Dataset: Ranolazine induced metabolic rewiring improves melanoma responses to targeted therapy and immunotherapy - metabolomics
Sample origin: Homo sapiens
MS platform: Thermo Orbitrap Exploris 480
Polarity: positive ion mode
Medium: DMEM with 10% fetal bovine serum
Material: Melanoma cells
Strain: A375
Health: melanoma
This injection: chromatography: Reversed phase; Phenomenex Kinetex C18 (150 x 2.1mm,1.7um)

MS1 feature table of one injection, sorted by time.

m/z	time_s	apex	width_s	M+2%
342.264	227	1.1e5	1	-
315.084	227	1.1e5	2	-
785.085	227	9.9e4	2	-
769.053	227	9.7e4	2	-
836.539	227	9.6e4	2	-
184.133	227	9.1e4	2	-
776.062	227	9.1e4	1	-
232.115	227	9.1e4	1	-
820.622	227	9.0e4	2	-
70.705	227	8.5e4	2	-
200.165	227	8.5e4	2	-
208.156	227	8.3e4	4	-
752.551	227	7.0e4	2	-
790.538	227	6.6e4	3	-
273.097	227	6.4e4	3	-
771.514	227	6.4e4	2	-
188.958	227	5.7e4	2	-
136.112	227	5.5e4	2	-
136.062	227	4.7e4	2	-
156.042	227	6.7e5	1	-
121.966	227	3.9e5	1	-
441.189	227	3.2e5	5	-
794.606	227	2.5e5	3	-
222.113	227	2.1e5	1	-
768.590	227	2.0e5	4	-
114.091	227	1.8e5	2	-
770.510	227	1.7e5	1	-
194.154	227	1.4e5	1	-
797.588	227	1.2e5	2	-
824.559	227	1.2e5	2	-
830.569	227	1.2e5	3	-
795.069	227	1.1e5	2	-
858.598	227	1.1e5	2	-
105.954	227	1.0e5	2	-
186.149	227	9.7e4	2	-
740.557	227	9.3e4	2	-
704.578	227	5.5e4	1	-
190.957	227	5.1e4	3	-
132.102	227	4.3e4	3	-
798.542	228	4.0e5	1	-
224.989	228	2.3e5	4	-
200.972	228	2.2e5	2	-
792.590	228	2.0e5	2	-
834.601	228	1.5e5	2	-
796.527	228	1.4e5	2	-
212.201	228	1.1e5	2	-
129.102	228	5.5e4	3	-
772.585	228	7.4e5	4	-
810.602	228	6.7e5	4	-
706.538	228	5.0e5	4	-
750.543	228	4.1e5	5	-
84.510	228	4.0e5	3	-
81.047	228	3.5e5	2	-
226.217	228	3.2e5	1	-
720.554	228	3.2e5	4	-
230.140	228	3.2e5	3	-
354.932	228	2.9e5	1	-
718.575	228	2.8e5	4	-
744.591	228	2.8e5	2	-
836.617	228	2.5e5	3	-
84.621	228	1.6e5	2	-
716.523	228	1.5e5	3	-
86.079	228	1.4e5	4	-
87.401	228	1.4e5	2	-
84.286	228	1.2e5	2	-
502.293	228	9.6e4	2	-
81.395	228	9.3e4	2	-
87.055	228	9.0e4	3	-
716.559	228	8.4e4	2	-
371.316	228	1.5e5	3	-
255.232	228	8.9e4	3	-
800.551	228	1.7e5	1	-
115.964	229	8.9e5	1	-
413.756	229	8.8e5	1	-
234.132	229	7.7e5	4	-
99.011	229	7.0e5	4	-
264.132	229	6.1e5	2	-
153.993	229	5.7e5	2	-
175.492	229	5.6e5	3	-
108.023	229	5.1e5	3	-
492.721	229	4.0e5	2	-
178.991	229	3.8e5	2	-
504.345	229	3.5e5	3	-
401.727	229	3.1e5	2	-
423.740	229	3.1e5	1	-
404.733	229	2.8e5	2	-
860.510	229	2.6e5	1	-
414.764	229	2.5e5	3	-
390.229	229	2.4e5	3	-
165.983	229	2.2e5	3	-
415.132	229	2.2e5	1	-
419.765	229	2.2e5	1	-
346.666	229	2.1e5	2	-
385.724	229	2.1e5	1	-
374.105	229	1.6e5	2	-
178.006	229	1.6e5	2	-
132.035	229	8.0e5	3	-
167.012	229	7.8e5	1	-
129.536	229	7.8e5	3	-
98.014	229	7.7e5	3	-
119.029	229	7.4e5	1	-
226.012	229	7.3e5	2	-
122.964	229	7.2e5	2	-
479.713	229	7.1e5	1	-
92.504	229	6.6e5	3	-
113.528	229	6.6e5	2	-
493.729	229	6.4e5	2	-
140.962	229	6.0e5	2	-
406.758	229	5.7e5	3	-
139.041	229	5.3e5	3	-
142.991	229	5.2e5	1	-
183.982	229	5.0e5	3	-
188.979	229	4.9e5	3	-
407.259	229	4.9e5	2	-
145.954	229	4.6e5	2	-
92.006	229	4.6e5	2	-
270.106	229	4.3e5	2	-
181.993	229	4.1e5	1	-
501.235	229	4.1e5	2	-
155.987	229	3.9e5	3	-
119.514	229	3.9e5	2	-
424.766	229	3.9e5	2	-
196.994	229	3.7e5	1	-
143.981	229	3.7e5	3	-
433.819	229	3.7e5	2	-
286.892	229	3.6e5	2	-
133.033	229	3.6e5	3	-
128.951	229	3.5e5	2	-
327.919	229	3.4e5	2	-
228.008	229	3.2e5	2	-
164.991	229	3.2e5	3	-
445.771	229	3.1e5	3	-
67.996	229	3.1e5	4	-
411.759	229	3.1e5	2	-
488.227	229	3.0e5	2	-
505.749	229	3.0e5	2	-
331.914	229	2.9e5	3	-
161.970	229	2.9e5	3	-
78.999	229	2.7e5	2	-
157.974	229	2.7e5	2	-
222.032	229	2.7e5	3	-
473.713	229	2.4e5	2	-
129.524	229	2.4e5	2	-
410.733	229	2.3e5	3	-
190.978	229	2.2e5	3	-
467.207	229	2.1e5	1	-
486.721	229	1.9e5	1	-
410.751	229	1.9e5	2	-
130.035	229	1.9e5	2	-
100.932	229	1.9e5	4	-
168.976	229	1.5e5	1	-
269.211	229	1.4e5	2	-
432.764	229	8.7e5	2	-
248.148	229	8.4e5	4	-
169.977	229	7.2e5	2	-
172.006	229	7.2e5	3	-
203.022	229	7.2e5	2	-
114.964	229	7.1e5	4	-
169.006	229	6.1e5	3	-
246.862	229	6.0e5	2	-
112.967	229	5.8e5	2	-
94.545	229	5.7e5	2	-
107.020	229	5.6e5	2	-
402.735	229	5.6e5	2	-
119.528	229	4.9e5	4	-
184.001	229	4.2e5	2	-
131.022	229	4.1e5	3	-
413.780	229	3.9e5	2	-
478.330	229	3.5e5	3	-
288.889	229	3.4e5	2	-
456.168	229	3.2e5	4	-
69.495	229	2.8e5	2	-
131.033	229	2.6e5	2	-
219.033	229	2.6e5	2	-
268.661	229	2.2e5	4	-
431.756	229	2.1e5	2	-
133.031	229	2.1e5	2	-
119.536	229	1.9e5	3	-
318.792	229	1.8e5	2	-
107.518	229	1.7e5	3	-
172.977	229	1.7e5	4	-
297.243	229	1.7e5	2	-
117.028	230	8.8e5	3	-
196.017	230	7.7e5	4	-
142.959	230	7.5e5	2	-
91.009	230	6.6e5	3	-
117.960	230	6.5e5	4	-
87.004	230	5.5e5	3	-
389.727	230	5.2e5	2	-
118.028	230	3.5e5	1	-
332.911	230	2.9e5	3	-
92.014	230	2.8e5	2	-
291.885	230	2.7e5	3	-
206.014	230	2.6e5	1	-
254.645	230	2.6e5	3	-
400.772	230	2.4e5	2	-
96.961	230	2.4e5	4	-
101.011	230	2.4e5	4	-
211.011	230	2.4e5	3	-
303.904	230	2.3e5	2	-
392.743	230	2.0e5	2	-
429.740	230	1.5e5	3	-
118.016	230	1.4e5	3	-
98.015	230	8.2e5	3	-
241.204	230	7.5e5	3	-
161.995	230	7.1e5	2	-
84.081	230	5.8e5	4	-
167.986	230	5.3e5	4	-
117.530	230	5.0e5	3	-
125.536	230	4.6e5	4	-
127.979	230	4.4e5	2	-
72.937	230	3.9e5	2	-
398.732	230	3.7e5	3	-
422.269	230	3.6e5	2	-
150.996	230	2.9e5	3	-
274.625	230	2.8e5	2	-
98.016	230	2.8e5	3	-
313.929	230	2.7e5	2	-
120.026	230	2.3e5	3	-
111.985	230	2.2e5	4	-
206.018	230	1.6e5	3	-
158.986	230	6.6e5	6	-
359.819	230	5.4e5	2	-
138.495	230	4.3e5	3	-
96.515	230	4.1e5	2	-
101.509	230	3.5e5	3	-
113.518	230	3.5e5	4	-
119.028	230	3.2e5	2	-
119.025	230	3.2e5	2	-
234.634	230	3.0e5	3	-
296.965	230	2.8e5	3	-
106.520	230	2.4e5	2	-
464.722	230	2.1e5	2	-
140.991	230	2.0e5	4	-
392.761	230	1.9e5	3	-
133.530	230	4.0e5	3	-
102.553	230	3.5e5	3	-
249.593	230	3.2e5	4	-
213.946	230	2.8e5	2	-
185.997	230	2.4e5	3	-
184.025	230	2.4e5	2	-
208.015	230	2.3e5	4	-
413.279	230	1.4e5	3	-
329.919	231	4.3e5	2	-
234.957	231	4.2e5	7	-
69.994	231	4.1e5	3	-
174.999	231	3.5e5	3	-
152.036	231	2.7e5	2	-
197.001	231	2.6e5	3	-
391.781	231	2.0e5	3	-
144.957	231	1.5e5	5	-
154.486	231	6.1e5	4	-
83.038	231	4.7e5	4	-
74.032	231	3.6e5	4	-
255.939	231	2.4e5	3	-
290.887	231	2.4e5	4	-
399.263	231	2.1e5	3	-
193.930	231	2.0e5	4	-
128.019	231	1.9e5	1	-
163.491	231	1.8e5	4	-
411.769	231	1.4e5	2	-
239.237	231	1.4e5	5	-
123.040	231	7.6e5	5	-
104.030	231	5.6e5	5	-
114.558	231	5.0e5	4	-
157.988	231	3.8e5	6	-
101.071	231	2.6e5	2	-
74.033	231	2.3e5	2	-
318.887	231	6.3e5	5	-
74.531	231	5.2e5	4	-
83.536	231	4.7e5	3	-
312.943	231	3.7e5	4	-
412.777	231	3.3e5	2	-
398.762	231	2.2e5	3	-
129.979	231	1.9e5	5	-
385.754	231	1.9e5	5	-
92.522	231	1.9e5	6	-
205.632	231	1.7e5	3	-
140.041	231	1.4e5	1	-
91.006	232	8.2e5	6	-
399.770	232	5.9e5	4	-
99.531	232	4.7e5	6	-
102.533	232	4.2e5	5	-
83.517	232	3.4e5	3	-
203.081	232	2.8e5	7	-
96.553	232	2.4e5	3	-
89.003	232	1.0e5	2	-
104.542	232	6.7e5	5	-
123.049	232	4.1e5	4	-
150.014	232	1.8e5	13	-
74.096	232	1.6e5	2	-
226.146	232	1.1e5	3	-
70.013	232	8.2e5	5	-
82.022	232	7.7e5	4	-
143.997	232	5.0e5	4	-
79.018	232	2.6e5	6	-
90.028	232	2.1e5	4	-
93.504	232	2.0e5	2	-
185.023	232	1.8e5	4	-
116.962	232	1.5e5	5	-
131.055	233	2.5e5	6	-
83.039	233	2.3e5	4	-
125.055	233	1.8e5	4	-
82.019	233	1.4e5	3	-
91.028	233	5.4e5	5	-
132.004	233	2.5e5	11	-
84.960	233	2.4e5	5	-
262.120	233	1.9e5	4	-
348.070	233	1.4e5	4	-
160.984	233	1.0e5	3	-
149.953	233	9.1e4	5	-
170.961	233	1.9e5	3	-
103.032	233	1.8e5	3	-
116.015	233	1.6e5	2	-
97.534	233	1.6e5	5	-
218.984	233	1.2e5	4	-
97.991	233	3.9e5	5	-
94.546	233	3.7e5	5	-
302.914	233	2.2e5	3	-
215.980	233	1.3e5	4	-
133.033	233	1.0e5	1	-
139.018	234	5.9e5	5	-
131.930	234	4.8e5	2	-
174.957	234	3.0e5	2	-
133.927	234	1.6e5	2	-
261.888	234	1.5e5	2	-
215.983	234	9.5e4	2	-
240.161	234	8.8e4	3	-
213.983	234	3.3e5	4	-
117.028	234	2.0e5	1	-
115.016	234	1.6e5	3	-
308.858	234	1.5e5	2	-
149.940	234	9.8e4	2	-
154.994	234	8.9e4	2	-
193.989	234	8.6e4	9	-
448.290	234	5.7e4	2	-
199.975	234	2.2e5	4	-
282.910	234	1.6e5	6	-
203.971	234	8.4e4	3	-
113.518	234	6.2e4	3	-
173.030	234	4.0e5	12	-
201.976	234	2.0e5	2	-
145.985	234	6.7e4	2	-
156.991	235	6.4e5	4	-
184.003	235	1.9e5	3	-
142.977	235	7.8e4	2	-
536.165	235	7.5e4	11	-
74.060	235	3.0e5	12	-
137.037	235	2.1e5	7	-
124.544	235	5.7e4	3	-
92.014	235	5.7e4	3	-
114.017	235	1.2e5	4	-
165.983	235	1.2e5	12	-
119.029	235	1.4e5	1	-
130.492	235	9.9e4	7	-
155.003	235	8.2e4	9	-
154.994	235	6.0e4	1	-
163.046	235	5.6e4	12	-
118.050	235	4.7e4	3	-
94.547	236	2.0e5	5	-
169.002	236	4.1e4	2	-
149.988	236	6.6e5	9	-
193.504	236	8.9e4	8	-
179.064	236	5.6e4	5	-
117.523	236	5.0e4	1	-
112.112	236	4.9e4	1	-
171.985	236	4.2e4	2	-
117.024	236	1.6e5	8	-
131.035	236	8.5e4	3	-
403.215	237	7.2e4	2	-
238.463	237	5.8e4	3	-
191.001	237	5.2e4	5	-
172.097	237	4.6e4	4	-
175.131	237	4.3e4	2	-
68.993	237	5.5e5	1	-
127.972	237	1.2e5	8	-
115.527	237	9.1e4	6	-
166.991	237	6.9e4	10	-
165.994	237	5.7e4	7	-
119.029	237	1.0e5	3	-
99.034	237	4.2e4	4	-
140.951	237	1.4e5	10	-
162.076	237	4.1e4	4	-
105.016	238	2.5e5	9	-
168.999	238	1.4e5	9	-
150.988	238	9.1e4	9	-
270.106	238	5.3e4	5	-
99.081	238	4.5e4	1	-
267.195	238	4.2e4	5	-
611.185	238	3.9e4	2	-
172.991	238	8.7e4	6	-
117.028	238	6.4e4	7	-
381.131	238	4.5e4	2	-
68.993	238	4.8e5	8	-
577.967	238	5.6e4	6	-
101.096	238	4.1e4	2	-
125.530	238	2.4e5	7	-
200.033	238	5.4e4	4	-
112.520	239	1.6e5	2	-
125.964	239	9.0e4	10	-
